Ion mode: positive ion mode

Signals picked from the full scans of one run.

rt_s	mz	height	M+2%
3	163.092	6.1e0	-
4	420.785	2.0e0	-
6	112.960	1.4e1	-
6	112.018	4.1e0	-
7	241.883	1.4e1	-
8	100.508	5.1e0	-
8	118.948	8.1e0	-
10	142.964	1.6e1	-
11	258.889	1.6e1	-
11	131.968	5.1e0	-
12	408.786	6.1e0	-
12	124.962	2.0e0	-
13	129.946	3.0e0	-
15	107.957	5.0e0	-
15	100.507	4.1e0	-
15	146.939	8.1e0	-
16	186.960	3.3e1	-
17	218.865	3.0e0	-
18	163.944	9.1e0	-
18	139.021	4.1e0	-
20	117.937	2.3e1	-
20	137.961	5.1e0	-
22	149.952	5.7e0	-
23	283.035	2.0e0	-
23	241.889	1.2e1	-
24	112.949	8.1e0	-
24	100.509	4.1e0	-
24	107.942	3.0e0	-
24	112.962	8.1e0	-
24	128.030	4.1e0	-
25	118.942	1.2e1	-
25	236.943	8.4e0	-
26	129.949	6.1e0	-
26	106.994	4.1e0	-
26	186.957	3.3e1	-
26	131.965	4.1e0	-
27	159.956	7.1e0	-
28	102.013	6.1e0	-
28	111.988	5.3e0	-
30	107.952	9.1e0	-
32	135.948	1.8e1	-
32	223.062	5.1e0	-
32	128.950	3.7e1	-
32	145.940	3.6e1	-
32	149.948	9.1e0	-
33	140.964	8.1e0	-
34	118.943	1.1e1	-
34	159.973	9.1e0	-
34	256.902	4.1e0	-
35	128.954	3.8e1	-
35	102.012	7.2e0	-
35	242.895	3.0e0	-
35	258.894	1.1e1	-
35	157.998	8.6e0	-
36	117.936	1.9e1	-
36	159.963	1.6e1	-
36	114.964	1.2e1	-
39	145.934	2.7e1	-
39	144.961	3.0e0	-
39	293.855	2.0e0	-
40	179.067	5.1e0	-
40	143.957	2.6e1	-
42	301.899	3.3e1	-
42	529.858	3.1e1	-
42	498.910	2.7e1	-
42	185.962	2.0e1	-
42	783.825	1.5e1	-
43	443.868	3.8e1	-
43	525.907	3.7e1	-
43	411.920	3.5e1	-
43	105.005	3.4e1	-
43	442.871	3.4e1	-
43	149.953	2.6e1	-
43	130.019	2.5e1	-
43	786.819	2.1e1	-
43	151.950	1.5e1	-
43	203.980	1.0e1	-
43	681.802	5.1e0	-
43	123.042	3.4e1	-
43	265.930	2.7e1	-
43	298.946	2.1e1	-
43	156.014	2.0e1	-
43	482.859	1.9e1	-
43	110.683	1.1e1	-
44	115.989	2.4e1	-
51	120.066	3.7e1	-
52	482.968	2.0e1	-
52	502.804	1.6e1	-
55	117.072	3.1e1	-
56	1043.363	3.1e1	-
56	204.088	2.3e1	-
56	770.735	2.1e1	-
57	219.098	2.7e1	-
57	382.733	3.5e1	-
57	146.095	3.5e1	-
57	775.131	3.0e1	-
58	874.068	2.3e1	-
58	836.127	3.7e1	-
58	533.051	2.9e1	-
58	455.012	2.2e1	-
58	890.041	8.1e0	-
59	553.049	3.6e1	-
59	776.107	3.4e1	-
59	486.044	2.0e1	-
60	495.017	3.7e1	-
60	141.959	1.8e1	-
60	532.949	9.1e0	-
60	455.106	1.8e1	-
60	359.920	8.1e0	-
61	324.027	2.8e1	-
61	368.003	2.5e1	-
61	210.939	2.2e1	-
61	105.110	1.1e1	-
61	247.046	2.3e1	-
61	143.957	7.1e0	-
62	231.969	2.0e1	-
62	285.922	1.4e1	-
62	128.947	1.3e1	-
63	115.040	9.1e0	-
63	241.971	3.0e0	-
63	264.016	2.0e1	-
63	230.990	1.7e1	-
63	276.108	9.1e0	-
63	233.974	8.1e0	-
64	106.045	4.1e0	-
64	205.953	3.7e1	-
64	189.043	1.5e1	-
64	202.961	6.1e0	-
65	495.011	1.8e1	-
65	322.086	1.2e1	-
66	101.025	9.8e0	-
66	152.052	9.1e0	-
66	247.040	2.2e1	-
66	159.945	1.1e1	-
66	598.874	8.1e0	-
66	146.097	7.1e0	-
67	393.970	1.3e1	-
67	277.106	7.1e0	-
67	247.952	6.1e0	-
67	126.981	4.1e0	-
67	157.011	1.9e1	-
69	115.035	9.1e0	-
70	128.951	2.0e1	-
71	130.970	2.5e1	-
71	259.952	8.8e0	-
71	104.074	4.1e0	-
72	147.074	1.7e1	-
72	143.955	9.1e0	-
73	114.976	1.4e1	-
73	643.183	7.8e0	-
74	158.962	3.5e1	-
74	174.070	6.1e0	-
74	277.103	3.4e1	-
74	115.040	1.2e1	-
74	171.991	4.1e0	-
75	134.051	7.1e0	-
75	323.979	2.0e0	-
75	117.938	6.3e0	-
75	281.054	6.1e0	-
76	152.057	3.5e1	-
76	241.982	1.2e1	-
76	186.965	1.1e1	-
76	148.057	2.1e1	-
77	127.036	8.1e0	-
77	173.957	1.0e1	-
77	346.970	8.1e0	-
77	167.988	3.0e0	-
78	112.050	3.0e1	-
78	101.023	1.7e1	-
78	365.079	1.1e1	-
78	175.120	6.1e0	-
78	321.008	3.4e0	-
78	135.945	3.0e0	-
79	124.041	2.2e1	-
79	136.060	1.7e1	-
79	274.987	5.1e0	-
79	277.962	4.1e0	-
79	126.965	6.1e0	-
79	105.933	3.0e0	-
81	128.950	3.0e1	-
81	114.971	1.3e1	-
81	113.964	3.0e1	-
82	381.082	2.5e1	-
82	170.013	6.5e0	-
82	465.966	1.4e1	-
83	128.955	3.1e1	-
83	285.954	2.3e1	-
83	227.017	1.4e1	-
83	158.007	8.1e0	-
83	343.940	8.1e0	-
83	147.079	7.1e0	-
83	287.980	7.1e0	-
83	131.041	5.1e0	-
84	322.594	6.1e0	-
84	101.020	6.1e0	-
84	643.179	4.7e0	-
85	104.052	2.5e1	-
85	175.024	2.2e1	-
85	348.070	2.0e1	-
85	431.975	1.5e1	-
85	151.066	8.9e0	-
85	115.045	6.1e0	-
86	114.979	1.2e1	-
86	467.971	6.1e0	-
86	130.967	2.2e1	-
86	186.958	8.1e0	-
87	143.961	1.4e1	-
87	118.089	7.1e0	-
88	322.583	1.6e1	-
89	463.975	2.3e1	-
89	123.004	2.2e1	-
89	187.024	2.1e1	-
89	338.187	1.3e1	-
89	683.907	2.1e1	-
89	202.950	8.0e0	-
90	391.987	3.7e1	-
90	130.017	2.0e1	-
90	436.996	1.9e1	-
90	281.044	5.1e0	-
90	335.942	3.2e1	-
90	441.997	1.6e1	-
90	189.034	1.3e1	-
90	116.076	6.1e0	-
91	148.062	1.6e1	-
91	173.962	1.0e1	-
91	287.979	3.8e1	-
91	536.917	4.1e0	-
92	229.161	3.7e1	-
92	115.965	3.0e0	-
92	203.053	6.1e0	-
93	128.955	2.8e1	-
93	114.980	8.7e0	-
93	113.963	2.8e1	-
94	322.086	2.3e1	-
94	257.877	5.1e0	-
94	464.968	2.0e0	-
94	159.964	1.0e1	-
94	189.050	6.1e0	-
94	398.854	4.1e0	-
94	100.506	3.0e0	-
95	130.007	7.1e0	-
95	114.063	6.1e0	-
95	340.912	3.0e0	-
96	117.020	5.2e0	-
96	241.156	3.0e0	-
97	169.976	4.1e0	-
97	130.968	3.6e1	-
97	157.008	8.8e0	-
97	163.101	7.1e0	-
98	143.036	4.1e0	-
98	135.945	5.1e0	-
98	236.938	4.1e0	-
99	159.967	8.5e0	-
99	332.152	3.0e0	-
99	229.156	9.4e0	-
99	139.029	4.1e0	-
100	121.059	1.3e1	-
100	127.039	8.1e0	-
100	104.101	7.1e0	-
100	121.063	1.5e1	-
101	112.963	1.1e1	-
101	135.949	7.1e0	-
101	185.003	5.1e0	-
102	139.007	1.4e1	-
103	128.952	3.5e1	-
103	182.991	5.1e0	-
103	643.174	3.6e1	-
103	117.937	1.3e1	-
103	203.966	4.1e0	-
104	155.977	3.0e0	-
105	124.049	1.9e1	-
105	114.971	1.7e1	-
106	130.969	3.0e1	-
106	130.047	2.1e1	-
106	241.889	6.6e0	-
106	145.934	2.5e1	-
106	195.906	4.1e0	-
106	114.078	3.0e0	-
107	275.890	7.1e0	-
107	391.013	6.1e0	-
107	131.962	3.0e0	-
108	157.995	9.1e0	-
109	322.583	3.7e1	-
109	130.052	3.2e1	-
109	143.031	3.0e0	-
109	689.109	8.1e0	-
109	351.073	4.1e0	-
110	139.021	6.1e0	-
110	101.044	3.0e0	-
111	129.019	7.1e0	-
111	104.108	5.1e0	-
112	229.155	3.8e1	-
112	524.200	1.4e1	-
112	111.015	9.0e0	-
112	361.160	4.1e0	-
113	119.049	3.5e1	-
113	486.112	1.6e1	-
113	328.142	1.4e1	-
113	219.132	2.5e1	-
113	275.566	1.4e1	-
114	328.155	1.7e1	-
114	325.121	4.1e0	-
114	100.508	4.1e0	-
115	188.052	8.4e0	-
115	213.124	8.1e0	-
115	116.075	4.1e0	-
115	116.964	2.0e0	-
116	130.966	3.7e1	-
117	184.985	7.1e0	-
118	117.928	5.1e0	-
118	260.163	2.9e1	-
120	129.018	2.0e0	-
120	158.007	1.2e1	-
120	182.072	4.1e0	-
120	102.123	2.0e0	-
121	322.081	7.1e0	-
121	182.967	7.1e0	-
121	101.022	3.5e0	-
121	128.949	3.3e1	-
121	184.985	7.1e0	-
122	116.072	2.1e1	-
123	193.125	1.4e1	-
123	112.949	4.1e0	-
123	130.009	4.1e0	-
123	258.145	1.6e1	-
123	158.001	1.3e1	-
123	186.079	6.1e0	-
123	132.968	4.1e0	-
123	104.111	3.0e0	-
124	148.060	3.0e0	-
125	151.952	5.1e0	-
126	261.143	3.2e1	-
126	241.150	1.2e1	-
126	262.135	2.0e0	-
126	117.938	7.1e0	-
126	141.011	2.0e0	-
127	100.508	8.9e0	-
127	268.108	2.6e1	-
127	303.167	2.0e0	-
128	308.082	3.0e0	-
129	115.964	1.1e1	-
129	111.972	6.1e0	-
129	190.967	2.0e0	-
130	158.002	1.6e1	-
130	117.965	4.1e0	-
131	111.022	1.6e1	-
131	143.038	5.1e0	-
131	145.046	7.1e0	-
131	148.054	4.1e0	-
132	140.952	6.1e0	-
132	140.996	4.1e0	-
132	131.962	4.1e0	-
132	166.092	6.1e0	-
132	165.058	5.1e0	-
133	132.100	8.9e0	-
133	186.958	3.0e1	-
133	101.961	3.0e0	-
134	112.953	8.1e0	-
134	133.055	3.0e0	-
134	197.907	2.0e0	-
134	127.043	5.1e0	-
134	355.062	4.1e0	-
135	297.085	4.9e0	-
135	115.039	3.0e0	-
136	160.077	3.6e1	-
136	145.935	1.7e1	-
136	111.983	1.2e1	-
136	171.996	6.1e0	-
136	149.946	4.1e0	-
136	152.056	4.1e0	-
136	192.086	6.1e0	-
137	210.926	3.0e0	-
138	178.120	3.0e0	-
138	246.868	3.0e0	-
138	210.926	3.0e0	-
139	159.968	1.0e1	-
139	140.985	6.1e0	-
139	101.504	3.0e0	-
140	189.124	2.9e1	-
140	114.969	1.7e1	-
140	158.007	1.5e1	-
140	156.960	1.1e1	-
140	149.028	2.3e0	-
141	130.003	8.1e0	-
141	120.084	7.1e0	-
141	257.887	3.0e0	-
141	281.049	3.0e0	-
142	342.163	9.1e0	-
142	152.062	3.0e0	-
142	186.954	3.2e1	-
142	149.967	3.0e0	-
143	114.975	1.5e1	-
143	115.965	1.1e1	-
143	193.932	5.1e0	-
143	112.957	1.5e1	-
144	111.022	1.7e1	-
144	102.091	3.0e0	-
144	111.514	3.0e0	-
146	305.128	1.8e1	-
146	111.988	9.1e0	-
